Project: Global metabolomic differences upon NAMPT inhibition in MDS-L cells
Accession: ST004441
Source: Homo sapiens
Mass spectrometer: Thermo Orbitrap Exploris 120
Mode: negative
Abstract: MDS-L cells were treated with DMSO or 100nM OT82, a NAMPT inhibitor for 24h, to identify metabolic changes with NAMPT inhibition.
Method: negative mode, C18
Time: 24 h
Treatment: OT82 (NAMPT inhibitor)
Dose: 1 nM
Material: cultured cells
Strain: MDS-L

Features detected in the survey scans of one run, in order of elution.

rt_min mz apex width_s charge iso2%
1.84 188.137 1.4e5 3 - -
1.84 355.029 1.3e5 4 - -
1.84 353.137 1.2e5 3 - -
1.84 113.024 1.0e5 39 - -
1.84 222.067 1.0e5 5 - -
1.84 303.181 9.7e4 3 - -
1.84 93.001 9.6e4 4 - -
1.84 381.047 9.3e4 4 - -
1.84 343.125 9.1e4 5 - -
1.84 377.076 7.6e4 3 - -
1.84 391.197 7.3e4 11 - -
1.84 119.035 6.8e4 39 - -
1.84 427.219 5.7e4 2 - -
1.84 311.186 5.2e4 4 - -
1.84 169.051 4.7e4 5 - -
1.85 387.202 2.8e5 3 1 -
1.85 377.022 1.9e5 4 1 -
1.85 241.108 1.9e5 5 - -
1.85 175.062 1.7e5 2 - -
1.85 423.179 1.5e5 3 - -
1.85 278.051 1.5e5 5 - -
1.85 271.155 1.5e5 4 - -
1.85 587.307 1.5e5 2 - -
1.85 363.166 1.4e5 3 - -
1.85 255.160 1.4e5 6 - -
1.85 394.976 1.3e5 2 - -
1.85 281.088 1.3e5 6 - -
1.85 307.065 1.2e5 6 - -
1.85 265.142 1.1e5 1 - -
1.85 227.093 1.0e5 6 - -
1.85 267.160 9.8e4 3 - -
1.85 319.176 8.9e4 4 - -
1.85 363.060 8.9e4 4 - -
1.85 379.117 8.8e4 4 - -
1.85 403.161 8.7e4 6 - -
1.85 433.208 8.6e4 6 - -
1.85 222.070 8.4e4 5 - -
1.85 315.109 8.4e4 8 - -
1.85 445.208 8.3e4 9 - -
1.85 356.016 8.0e4 6 - -
1.85 122.025 7.7e4 3 - -
1.85 367.032 7.7e4 4 - -
1.85 293.080 7.7e4 3 - -
1.85 303.109 7.6e4 6 - -
1.85 209.082 7.5e4 8 - -
1.85 419.192 7.5e4 9 - -
1.85 450.198 6.9e4 2 - -
1.85 197.082 6.8e4 11 - -
1.85 129.019 6.3e4 8 - -
1.85 309.093 5.9e4 2 - -
1.85 344.143 5.5e4 3 - -
1.85 437.158 5.0e4 3 - -
1.85 261.098 4.5e4 4 - -
1.85 235.101 4.4e4 4 - -
1.85 367.153 4.3e4 3 - -
1.85 276.054 4.1e5 6 - -
1.85 259.155 2.6e5 2 - -
1.85 297.135 2.3e5 5 - -
1.85 403.234 1.9e5 2 - -
1.85 357.155 1.9e5 7 - -
1.85 267.073 1.9e5 6 - -
1.85 300.135 1.6e5 2 - -
1.85 315.137 1.5e5 1 - -
1.85 225.150 8.4e4 2 - -
1.85 223.064 6.6e4 3 - -
1.85 333.111 6.1e4 3 - -
1.85 258.106 6.0e4 4 - -
1.85 143.035 5.8e4 7 - -
1.85 325.148 5.1e4 3 - -
1.85 291.145 5.1e4 6 - -
1.85 345.119 5.0e4 6 - -
1.85 461.239 5.0e4 8 - -
1.85 114.020 4.6e4 7 - -
1.85 223.134 3.9e4 3 - -
1.85 335.127 3.8e4 2 - -
1.85 381.114 3.5e4 3 - -
1.85 365.101 3.3e4 3 - -
1.86 324.179 3.1e5 2 - -
1.86 201.113 2.9e5 2 - -
1.86 278.153 1.8e5 1 - -
1.86 264.158 1.7e5 2 - -
1.86 329.233 1.7e5 2 - -
1.86 327.164 1.7e5 2 - -
1.86 195.103 9.3e4 4 - -
1.86 641.091 8.3e4 23 - -
1.86 163.076 7.6e4 3 - -
1.86 225.077 6.8e4 9 - -
1.86 302.132 6.4e4 4 - -
1.86 393.169 6.3e4 2 - -
1.86 405.213 6.1e4 10 - -
1.86 357.014 5.6e4 5 - -
1.86 251.129 5.6e4 4 - -
1.86 280.150 5.5e4 1 - -
1.86 425.176 5.4e4 2 - -
1.86 423.143 5.2e4 3 - -
1.86 173.082 4.9e4 11 - -
1.86 475.218 3.9e4 5 - -
1.86 302.073 3.3e5 6 - -
1.86 339.003 2.6e5 5 1 -
1.86 375.202 2.1e5 3 - -
1.86 329.197 1.4e5 2 - -
1.86 135.045 1.4e5 2 - -
1.86 273.171 1.3e5 4 - -
1.86 209.155 1.2e5 2 - -
1.86 278.055 1.1e5 6 - -
1.86 267.124 1.0e5 9 - -
1.86 355.018 1.0e5 5 - -
1.86 297.065 9.3e4 8 - -
1.86 211.098 8.4e4 7 - -
1.86 389.145 8.4e4 4 - -
1.86 393.132 8.2e4 5 - -
1.86 269.176 8.1e4 10 - -
1.86 339.164 8.0e4 1 - -
1.86 171.066 7.0e4 5 - -
1.86 209.004 6.6e4 18 - -
1.86 409.163 5.3e4 5 - -
1.86 411.179 5.2e4 2 - -
1.86 111.045 4.8e4 5 - -
1.86 183.066 4.4e4 10 - -
1.86 471.223 3.8e4 2 - -
1.86 405.176 3.7e4 2 - -
1.87 343.140 2.8e5 5 - -
1.87 445.245 1.4e5 3 - -
1.87 283.119 1.3e5 9 - -
1.87 459.260 7.8e4 2 - -
1.87 417.229 4.7e4 1 - -
1.87 381.102 4.4e4 3 - -
1.87 76.969 4.0e4 4 - -
1.87 153.092 3.7e4 3 - -
1.87 320.190 3.5e5 1 1 -
1.87 293.143 3.1e5 1 - -
1.87 241.145 3.0e5 3 - -
1.87 305.161 1.4e5 5 - -
1.87 321.155 8.7e4 4 - -
1.87 554.346 7.4e4 6 - -
1.87 338.060 6.0e4 8 - -
1.87 139.077 5.3e4 4 - -
1.87 128.960 5.2e4 3 - -
1.87 349.106 4.8e4 4 - -
1.87 319.044 4.3e4 3 - -
1.87 473.203 4.2e4 2 - -
1.87 294.083 4.0e4 4 - -
1.88 276.058 3.1e5 5 1 -
1.88 331.176 1.8e5 6 - -
1.88 249.113 1.6e5 1 - -
1.88 194.906 1.2e5 7 - -
1.88 601.323 1.2e5 2 - -
1.88 287.087 1.2e5 6 - -
1.88 113.061 1.1e5 6 - -
1.88 177.092 9.3e4 4 - -
1.88 122.025 8.9e4 2 - -
1.88 211.097 6.7e4 2 - -
1.88 282.083 5.5e4 5 - -
1.88 475.255 4.1e4 3 - -
1.88 191.056 3.8e4 3 - -
1.88 199.134 3.2e5 5 - -
1.88 215.092 2.3e5 4 - -
1.88 321.081 2.2e5 6 - -
1.88 317.197 2.0e5 2 - -
1.88 462.963 1.8e5 1 - -
1.88 295.119 1.3e5 4 - -
1.88 87.045 1.1e5 39 - -
1.88 311.150 8.8e4 5 - -
1.88 269.103 8.5e4 9 - -
1.88 295.137 7.7e4 2 - -
1.88 142.975 6.7e4 18 - -
1.88 313.202 6.5e4 4 - -
1.88 308.099 6.1e4 5 - -
1.88 375.130 5.8e4 5 - -
1.88 391.153 4.7e4 3 - -
1.88 357.228 4.6e4 2 - -
1.88 295.155 4.4e4 7 - -
1.88 121.030 2.4e5 10 - -
1.88 341.179 1.2e5 2 - -
1.88 279.048 1.1e5 6 - -
1.88 104.954 8.2e4 5 - -
1.88 287.186 7.8e4 11 - -
1.88 194.989 6.8e4 8 - -
1.88 128.005 6.6e4 25 - -
1.88 171.028 5.6e4 6 - -
1.88 137.061 5.2e4 4 - -
1.88 457.207 4.4e4 2 - -
1.88 259.082 4.2e4 5 - -
1.88 96.009 4.0e4 2 - -
1.88 371.084 3.6e4 1 - -
1.88 162.104 3.3e4 2 - -
1.89 135.045 2.3e5 3 - -
1.89 99.045 1.3e5 11 - -
1.89 283.137 1.3e5 1 - -
1.89 211.134 8.7e4 12 - -
1.89 327.218 8.7e4 5 - -
1.89 363.202 8.5e4 5 - -
1.89 445.138 7.8e4 6 - -
1.89 141.092 7.7e4 6 - -
1.89 181.087 7.5e4 11 - -
1.89 302.099 6.8e4 5 - -
1.89 353.179 6.1e4 2 - -
1.89 257.176 3.9e5 2 1 -
1.89 182.989 2.8e5 5 - -
1.89 359.171 2.2e5 8 1 -
1.89 373.187 2.1e5 8 - -
1.89 476.979 1.6e5 1 - -
1.89 401.182 1.5e5 10 - -
1.89 253.108 1.3e5 5 - -
1.89 506.989 1.3e5 1 - -
1.89 146.025 1.1e5 6 - -
1.89 392.976 1.0e5 2 - -
1.89 122.025 7.9e4 8 - -
1.89 353.160 5.4e4 2 - -
1.89 237.113 4.7e4 1 - -
1.89 171.139 4.6e4 2 - -
1.89 453.234 4.5e4 2 - -
1.89 309.134 4.3e4 8 - -
1.90 343.213 2.5e5 2 - -
1.90 313.129 2.2e5 6 - -
1.90 345.050 1.9e5 9 - -
1.90 256.192 1.8e5 1 - -
1.90 534.984 1.6e5 1 - -
1.90 387.166 1.5e5 7 - -
1.90 401.218 1.2e5 4 - -
1.90 421.187 1.1e5 1 - -
1.90 429.213 1.1e5 11 - -
1.90 151.040 1.1e5 3 - -
1.90 401.302 1.0e5 4 - -
1.90 349.142 8.1e4 4 - -
1.90 309.171 7.8e4 3 - -
1.90 415.161 7.7e4 5 - -
1.90 479.302 7.0e4 1 - -
1.90 325.202 6.7e4 6 - -
1.90 433.244 6.3e4 2 - -
1.90 238.102 5.9e4 10 - -
1.90 442.993 5.7e4 1 - -
1.90 421.163 5.6e4 4 - -
1.90 419.229 5.2e4 14 - -
1.90 97.066 4.6e4 5 - -
1.90 329.233 4.1e5 2 1 -
1.90 315.145 3.3e5 6 1 -
1.90 277.184 2.9e5 2 - -
1.90 301.129 2.4e5 7 - -
1.90 435.202 1.8e5 2 - -
1.90 431.192 1.3e5 4 - -
1.90 155.071 1.3e5 11 - -
1.90 417.177 1.2e5 8 - -
1.90 371.207 1.0e5 4 - -
1.90 223.020 8.7e4 23 - -
1.90 325.166 8.1e4 11 - -
1.90 287.223 6.8e4 3 - -
1.90 151.077 4.6e4 2 - -
1.91 307.159 3.0e5 1 - -
1.91 225.062 1.9e5 2 - -
1.91 375.239 9.2e4 2 - -
1.91 166.040 8.2e4 2 - -
1.91 263.165 7.3e4 3 - -
1.91 167.038 7.3e4 1 - -
1.91 366.168 6.8e4 2 - -
1.91 167.071 6.8e4 9 - -
1.91 209.118 5.1e4 5 - -
1.91 117.019 5.0e4 2 - -
1.91 235.098 4.8e4 4 - -
1.91 199.061 4.6e4 6 - -
1.91 96.960 4.1e4 2 - -
1.91 333.135 1.8e5 1 - -
1.91 365.140 1.7e5 1 - -
1.91 309.153 1.6e5 2 - -
1.91 371.171 1.3e5 10 - -
1.91 355.195 8.7e4 4 - -
1.91 266.147 8.0e4 1 - -
1.91 193.087 6.9e4 11 - -
1.91 397.187 6.5e4 11 - -
1.91 270.207 6.5e4 2 - -
1.91 355.140 6.4e4 11 - -
1.91 183.103 5.3e4 4 - -
1.91 149.010 4.7e4 1 - -
1.91 350.109 4.6e4 3 - -
1.91 387.286 4.6e4 4 - -
1.91 211.046 4.3e4 1 - -
1.92 373.150 1.9e5 6 - -
1.92 102.957 1.8e5 17 - -
1.92 355.112 1.3e5 2 - -
1.92 237.062 1.3e5 2 - -
1.92 323.107 1.2e5 1 - -
1.92 335.021 1.2e5 6 - -
1.92 347.151 1.0e5 1 - -
1.92 350.125 8.4e4 2 - -
1.92 385.150 6.8e4 9 - -
1.92 341.124 6.4e4 6 - -
1.92 281.103 6.3e4 4 - -
1.92 134.035 6.0e4 14 - -
1.92 383.207 4.8e4 2 - -
1.92 321.174 3.5e5 2 - -
1.92 359.066 3.4e5 8 - -
1.92 321.220 1.8e5 2 - -
1.92 601.323 1.7e5 2 - -
1.92 92.928 1.7e5 15 - -
1.92 327.145 1.6e5 5 - -
1.92 253.093 1.3e5 7 - -
1.92 275.169 1.1e5 2 - -
1.92 223.028 9.2e4 4 - -
1.92 177.041 8.8e4 2 - -
1.92 100.934 5.7e4 6 - -
1.92 379.197 5.5e4 4 - -
1.92 407.148 5.4e4 5 - -
1.92 429.249 5.4e4 4 - -
1.92 374.190 5.2e4 4 - -
1.92 223.098 5.1e4 4 - -
1.92 443.227 4.8e4 4 - -
1.92 227.202 4.0e4 2 - -
1.92 84.991 3.6e4 2 - -
1.92 347.171 1.4e5 9 - -
1.92 299.186 1.4e5 2 - -
1.92 277.144 1.4e5 2 - -
1.92 144.046 1.1e5 4 - -
1.92 345.192 9.3e4 15 - -
1.92 163.840 8.7e4 6 - -
1.92 236.105 7.3e4 2 - -
1.92 305.033 7.0e4 8 - -
1.92 351.121 5.8e4 9 - -
1.92 167.836 5.1e4 2 - -
1.93 337.018 5.1e4 2 - -
1.93 555.273 2.2e5 2 1 -
1.93 323.169 1.9e5 2 - -
1.93 323.150 6.4e4 6 - -
1.94 369.127 3.6e5 2 - -
1.94 160.936 2.8e5 16 - -
1.94 313.114 1.0e5 7 - -
1.94 261.985 8.1e4 83 - -
1.94 136.863 7.6e4 5 - -
1.94 597.304 6.5e4 2 - -
1.94 177.056 4.9e4 3 - -
1.94 128.960 4.6e4 2 - -
1.94 223.118 3.7e5 11 - -
1.94 297.120 2.9e5 9 - -
1.94 291.200 2.9e5 2 - -
1.94 271.192 2.5e5 2 - -
1.94 371.124 1.6e5 1 - -
1.94 156.991 1.6e5 21 - -
1.94 357.192 1.2e5 17 - -
1.94 361.187 1.1e5 8 - -
1.94 396.146 1.0e5 1 - -
1.94 385.187 1.0e5 11 - -
1.94 165.837 1.0e5 4 - -
1.94 359.207 9.9e4 6 - -
1.94 461.159 7.9e4 4 - -
1.94 394.175 7.1e4 3 - -
1.94 183.013 6.9e4 5 - -
1.94 433.244 5.7e4 3 - -
1.94 499.126 5.0e4 1 - -
1.94 165.092 4.9e4 2 - -
1.94 349.073 4.2e4 1 - -
1.94 238.913 4.0e4 2 - -
1.95 283.104 3.0e5 10 - -
1.95 138.020 2.1e5 3 - -
1.95 273.075 1.2e5 5 - -
1.95 145.051 7.7e4 18 - -
1.95 451.087 6.0e4 1 - -
1.95 475.255 5.6e4 7 - -
1.95 461.239 5.0e4 1 - -
1.95 163.040 4.7e4 2 - -
1.95 119.947 1.5e5 14 - -
1.95 399.202 8.3e4 10 - -
1.95 485.239 5.0e4 2 - -
1.96 168.030 2.3e5 3 - -
1.96 337.184 1.6e5 2 - -
1.96 169.087 1.3e5 7 - -
1.96 602.347 8.7e4 2 - -
1.96 369.155 6.7e4 9 - -
1.96 118.970 5.7e4 5 - -
1.96 339.145 2.3e5 4 - -
1.96 480.310 1.6e5 6 1 -
1.96 301.145 1.2e5 1 - -
1.96 399.166 1.0e5 10 - -
1.96 457.236 9.1e4 1 - -
1.96 473.239 8.2e4 11 - -
1.96 238.098 8.0e4 11 - -
1.96 283.192 5.5e4 8 - -
1.96 97.066 4.9e4 2 - -
1.96 451.130 4.4e4 2 - -
1.97 393.172 3.9e5 3 - -
1.97 383.143 2.4e5 2 - -
1.97 385.140 9.8e4 2 - -
1.97 361.166 9.6e4 2 - -
1.97 413.182 9.0e4 8 - -
1.97 410.162 7.7e4 2 - -
1.97 253.075 7.1e4 2 - -
1.97 225.150 6.8e4 4 - -
1.97 478.294 6.7e4 4 - -
1.97 319.176 5.6e4 2 - -
1.97 425.110 5.1e4 2 - -
1.97 130.087 4.9e4 9 - -
1.97 305.216 3.9e5 3 1 -
1.97 225.111 3.8e5 2 - -
1.97 150.002 1.6e5 3 - -
1.97 155.108 1.3e5 3 - -
1.97 459.224 9.0e4 12 - -
1.97 489.214 8.3e4 3 - -
1.97 301.202 7.2e4 2 - -
1.97 376.125 6.2e4 4 - -
1.97 403.234 5.3e4 9 - -
1.97 473.275 4.3e4 2 - -
1.97 117.019 4.0e4 4 - -
